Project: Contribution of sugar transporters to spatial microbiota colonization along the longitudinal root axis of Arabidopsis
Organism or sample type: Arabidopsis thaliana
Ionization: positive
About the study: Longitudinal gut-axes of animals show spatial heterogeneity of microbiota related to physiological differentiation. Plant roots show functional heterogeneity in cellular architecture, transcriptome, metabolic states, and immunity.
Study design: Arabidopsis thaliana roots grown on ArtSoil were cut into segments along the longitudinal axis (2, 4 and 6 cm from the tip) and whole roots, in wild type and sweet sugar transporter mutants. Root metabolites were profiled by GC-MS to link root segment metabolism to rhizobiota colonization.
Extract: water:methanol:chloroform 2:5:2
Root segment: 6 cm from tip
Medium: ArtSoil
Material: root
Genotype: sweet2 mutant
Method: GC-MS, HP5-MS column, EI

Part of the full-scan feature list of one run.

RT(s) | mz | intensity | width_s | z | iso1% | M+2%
475 | 124.0 | 1.5e3 | 2 | - | - | -
475 | 198.0 | 2.2e3 | 2 | - | - | -
475 | 109.0 | 2.0e3 | 2 | - | - | -
475 | 121.0 | 1.7e3 | 1 | - | - | -
476 | 285.1 | 1.2e4 | 1 | 1 | 15 | 7
476 | 72.1 | 1.1e4 | 2 | - | - | -
476 | 130.0 | 1.0e4 | 2 | - | - | -
476 | 91.0 | 6.8e3 | 1 | - | - | -
476 | 118.0 | 6.5e3 | 1 | - | - | -
476 | 107.0 | 5.2e3 | 2 | - | - | -
476 | 108.0 | 4.7e3 | 2 | - | - | -
476 | 63.0 | 3.2e3 | 2 | - | - | -
476 | 88.0 | 3.0e3 | 1 | - | - | -
476 | 86.0 | 2.9e3 | 2 | - | - | -
476 | 61.0 | 2.3e3 | 2 | - | - | -
476 | 195.0 | 2.2e3 | 1 | 1 | 19 | -
476 | 232.0 | 2.1e3 | 1 | - | - | -
476 | 81.0 | 1.9e3 | 2 | - | - | -
476 | 120.0 | 1.8e3 | 2 | - | - | -
476 | 100.0 | 1.8e3 | 2 | - | - | -
476 | 119.0 | 1.6e3 | 6 | - | - | -
476 | 203.9 | 1.4e3 | 1 | - | - | -
476 | 103.9 | 1.4e3 | 1 | - | - | -
476 | 116.0 | 4.6e3 | 2 | - | - | -
476 | 143.0 | 3.8e3 | 2 | - | - | -
476 | 200.0 | 1.7e3 | 2 | - | - | -
476 | 145.0 | 2.2e3 | 1 | - | - | -
476 | 215.1 | 1.2e4 | 1 | 1 | 16 | 5
476 | 132.0 | 7.4e3 | 1 | - | - | -
476 | 83.1 | 4.7e3 | 1 | - | - | -
476 | 173.0 | 1.8e3 | 2 | - | - | -
478 | 266.9 | 1.7e3 | 2 | - | - | -
478 | 207.0 | 9.3e3 | 2 | 1 | 22 | 13
478 | 265.0 | 6.4e3 | 1 | - | - | -
478 | 191.0 | 2.8e3 | 2 | 1 | 21 | -
478 | 265.9 | 2.2e3 | 1 | - | - | -
478 | 250.9 | 1.6e3 | 1 | - | - | -
478 | 249.0 | 3.9e3 | 1 | - | - | -
479 | 156.0 | 9.4e3 | 2 | 1 | 17 | 8
479 | 85.1 | 7.9e3 | 1 | - | - | -
479 | 70.1 | 5.4e3 | 2 | - | - | -
479 | 99.0 | 3.0e3 | 2 | - | - | -
479 | 112.1 | 1.7e3 | 2 | - | - | -
479 | 71.1 | 1.1e4 | 2 | - | - | -
479 | 141.1 | 3.0e3 | 2 | - | - | -
479 | 140.1 | 1.9e3 | 2 | - | - | -
480 | 101.0 | 2.6e3 | 2 | - | - | -
480 | 246.1 | 2.3e3 | 2 | - | - | -
480 | 142.0 | 1.6e3 | 2 | - | - | -
480 | 100.0 | 7.3e3 | 2 | - | - | -
480 | 128.0 | 2.9e3 | 2 | - | - | -
480 | 86.0 | 2.4e3 | 2 | - | - | -
480 | 129.0 | 2.0e3 | 2 | - | - | -
482 | 138.9 | 2.0e3 | 2 | - | - | -
482 | 193.1 | 1.1e4 | 2 | 1 | 23 | -
482 | 103.0 | 3.1e3 | 3 | - | - | -
482 | 87.0 | 2.6e3 | 3 | - | - | -
482 | 128.0 | 2.3e3 | 2 | - | - | -
483 | 91.0 | 2.9e3 | 2 | - | - | -
483 | 86.0 | 2.3e3 | 2 | - | - | -
483 | 63.0 | 1.6e3 | 2 | - | - | -
483 | 82.0 | 1.4e3 | 2 | - | - | -
483 | 105.0 | 8.1e3 | 2 | - | - | -
483 | 106.0 | 2.1e3 | 2 | - | - | -
485 | 98.0 | 2.0e3 | 2 | - | - | -
485 | 97.0 | 2.2e3 | 2 | - | - | -
485 | 227.1 | 3.4e3 | 2 | 1 | 27 | 17
486 | 217.0 | 1.8e3 | 1 | - | - | -
486 | 210.9 | 1.5e3 | 1 | - | - | -
487 | 159.0 | 1.6e3 | 2 | - | - | -
489 | 180.0 | 5.5e3 | 1 | - | - | -
489 | 379.1 | 3.5e3 | 1 | 1 | 21 | -
489 | 322.0 | 1.7e3 | 1 | 1 | 26 | -
489 | 110.0 | 3.6e3 | 2 | - | - | -
490 | 251.0 | 5.0e3 | 2 | 1 | 25 | 29
490 | 353.1 | 3.1e3 | 1 | 1 | 30 | -
490 | 113.0 | 2.1e3 | 2 | - | - | -
490 | 279.0 | 2.0e3 | 1 | - | - | -
490 | 119.0 | 2.0e3 | 2 | - | - | -
490 | 177.0 | 1.9e3 | 2 | - | - | -
490 | 133.0 | 7.7e3 | 2 | - | - | -
490 | 117.0 | 7.3e3 | 2 | - | - | -
490 | 205.0 | 4.0e3 | 1 | - | - | -
490 | 72.1 | 3.7e3 | 3 | - | - | -
490 | 192.9 | 3.6e3 | 1 | - | - | -
490 | 285.0 | 3.3e3 | 1 | 1 | 16 | -
490 | 115.0 | 2.1e3 | 2 | - | - | -
490 | 221.0 | 2.0e3 | 2 | 1 | 25 | 21
490 | 191.9 | 1.8e3 | 2 | - | - | -
490 | 113.9 | 1.5e3 | 2 | - | - | -
490 | 146.1 | 7.6e3 | 2 | - | - | -
490 | 87.0 | 4.1e3 | 2 | - | - | -
490 | 100.0 | 4.0e3 | 3 | - | - | -
490 | 132.0 | 3.5e3 | 2 | - | - | -
490 | 186.0 | 2.9e3 | 2 | - | - | -
490 | 204.0 | 2.2e3 | 2 | - | - | -
490 | 64.0 | 2.1e3 | 2 | - | - | -
490 | 157.0 | 1.7e3 | 2 | - | - | -
490 | 101.0 | 1.6e3 | 2 | - | - | -
490 | 246.9 | 1.4e3 | 1 | - | - | -
490 | 114.1 | 1.3e3 | 2 | - | - | -
490 | 99.0 | 9.7e3 | 2 | - | - | -
490 | 233.0 | 1.4e3 | 1 | - | - | -
491 | 135.0 | 3.6e3 | 2 | - | - | -
492 | 174.1 | 3.3e3 | 2 | - | - | -
492 | 155.0 | 2.7e3 | 1 | - | - | -
492 | 96.0 | 2.0e3 | 2 | - | - | -
493 | 209.0 | 2.4e3 | 1 | 1 | 14 | -
493 | 112.0 | 1.4e3 | 3 | - | - | -
493 | 221.0 | 3.2e3 | 2 | 1 | 25 | 22
494 | 71.1 | 7.0e3 | 2 | - | - | -
494 | 141.1 | 1.5e3 | 2 | - | - | -
494 | 85.1 | 6.9e3 | 2 | - | - | -
494 | 98.1 | 1.5e3 | 2 | - | - | -
495 | 248.0 | 2.1e3 | 2 | - | - | -
496 | 66.9 | 2.3e3 | 2 | - | - | -
497 | 66.0 | 1.1e4 | 2 | - | - | -
497 | 101.0 | 9.6e3 | 2 | 1 | 14 | -
497 | 191.0 | 5.4e3 | 2 | 1 | 20 | -
497 | 88.0 | 4.7e3 | 2 | - | - | -
497 | 145.0 | 3.2e3 | 2 | - | - | -
497 | 61.0 | 2.7e3 | 2 | - | - | -
497 | 235.0 | 2.3e3 | 1 | 1 | 22 | -
497 | 87.0 | 1.9e3 | 2 | - | - | -
497 | 180.0 | 1.2e4 | 2 | - | - | -
497 | 89.0 | 4.5e3 | 2 | - | - | -
497 | 115.0 | 4.1e3 | 2 | - | - | -
497 | 95.0 | 3.0e3 | 2 | - | - | -
497 | 100.1 | 6.8e3 | 2 | - | - | -
497 | 106.0 | 6.7e3 | 2 | - | - | -
497 | 205.1 | 3.4e3 | 1 | 1 | 23 | -
497 | 99.0 | 2.3e3 | 4 | - | - | -
497 | 90.0 | 1.4e3 | 2 | - | - | -
497 | 211.1 | 1.4e3 | 2 | 1 | 18 | -
498 | 155.1 | 1.5e3 | 2 | - | - | -
498 | 265.0 | 1.3e3 | 2 | - | - | -
498 | 85.1 | 6.5e3 | 2 | - | - | -
499 | 194.0 | 1.0e4 | 1 | 1 | 17 | 8
499 | 228.0 | 3.6e3 | 1 | 1 | 25 | -
499 | 193.0 | 2.7e3 | 1 | - | - | -
499 | 98.0 | 1.5e3 | 4 | - | - | -
499 | 121.0 | 1.4e3 | 1 | - | - | -
500 | 89.4 | 3.2e3 | 2 | - | - | -
500 | 110.0 | 8.0e3 | 1 | - | - | -
500 | 336.0 | 4.0e3 | 1 | 1 | 22 | 12
500 | 241.0 | 2.6e3 | 1 | - | - | -
500 | 242.0 | 2.2e3 | 2 | 1 | 26 | 16
501 | 84.1 | 2.5e3 | 3 | - | - | -
501 | 71.1 | 1.0e4 | 2 | - | - | -
501 | 113.1 | 3.7e3 | 2 | - | - | -
501 | 155.1 | 1.4e3 | 2 | - | - | -
502 | 117.0 | 5.8e3 | 2 | - | - | -
502 | 144.0 | 2.1e3 | 2 | - | - | -
502 | 217.0 | 3.1e3 | 2 | 1 | 22 | -
503 | 169.0 | 1.6e3 | 1 | - | - | -
503 | 326.9 | 2.4e3 | 1 | 1 | 32 | 24
503 | 415.0 | 2.1e3 | 1 | - | - | -
503 | 140.0 | 2.0e3 | 2 | - | - | -
503 | 125.0 | 1.8e3 | 1 | - | - | -
504 | 114.0 | 1.6e3 | 2 | - | - | -
505 | 209.0 | 2.3e3 | 2 | 1 | 21 | 11
505 | 105.0 | 8.5e3 | 2 | - | - | -
505 | 103.0 | 4.0e3 | 3 | - | - | -
505 | 160.1 | 1.8e3 | 2 | - | - | -
505 | 193.0 | 1.4e3 | 2 | - | - | -
505 | 80.0 | 1.2e4 | 2 | - | - | -
505 | 66.0 | 1.2e4 | 2 | - | - | -
505 | 115.0 | 9.5e3 | 2 | - | - | -
505 | 119.0 | 8.9e3 | 2 | - | - | -
505 | 128.0 | 5.8e3 | 2 | - | - | -
505 | 133.0 | 5.7e3 | 4 | - | - | -
505 | 159.1 | 5.5e3 | 2 | - | - | -
505 | 64.1 | 5.2e3 | 2 | - | - | -
505 | 145.1 | 4.2e3 | 2 | - | - | -
505 | 120.0 | 1.6e3 | 1 | - | - | -
505 | 89.0 | 1.5e3 | 3 | - | - | -
505 | 63.0 | 1.5e3 | 2 | - | - | -
506 | 104.0 | 1.8e3 | 2 | - | - | -
506 | 101.9 | 1.5e3 | 2 | - | - | -
507 | 113.1 | 5.0e3 | 2 | - | - | -
507 | 116.0 | 1.1e4 | 2 | - | - | -
507 | 144.0 | 2.5e3 | 1 | - | - | -
507 | 100.0 | 2.2e3 | 3 | - | - | -
507 | 140.1 | 1.7e3 | 2 | - | - | -
507 | 219.1 | 1.4e3 | 1 | 1 | 27 | -
507 | 141.1 | 3.6e3 | 2 | - | - | -
507 | 146.1 | 2.4e3 | 3 | - | - | -
507 | 84.1 | 5.4e3 | 2 | - | - | -
507 | 70.1 | 4.9e3 | 2 | - | - | -
507 | 99.1 | 5.1e3 | 2 | - | - | -
507 | 155.1 | 2.9e3 | 1 | - | - | -
507 | 67.0 | 2.6e3 | 2 | - | - | -
507 | 83.0 | 2.3e3 | 2 | - | - | -
507 | 80.9 | 1.5e3 | 2 | - | - | -
507 | 61.0 | 2.4e3 | 3 | - | - | -
508 | 129.0 | 7.8e3 | 2 | - | - | -
508 | 145.0 | 4.7e3 | 1 | - | - | -
508 | 157.0 | 2.6e3 | 2 | - | - | -
508 | 143.0 | 1.5e3 | 2 | - | - | -
508 | 173.0 | 1.4e3 | 2 | - | - | -
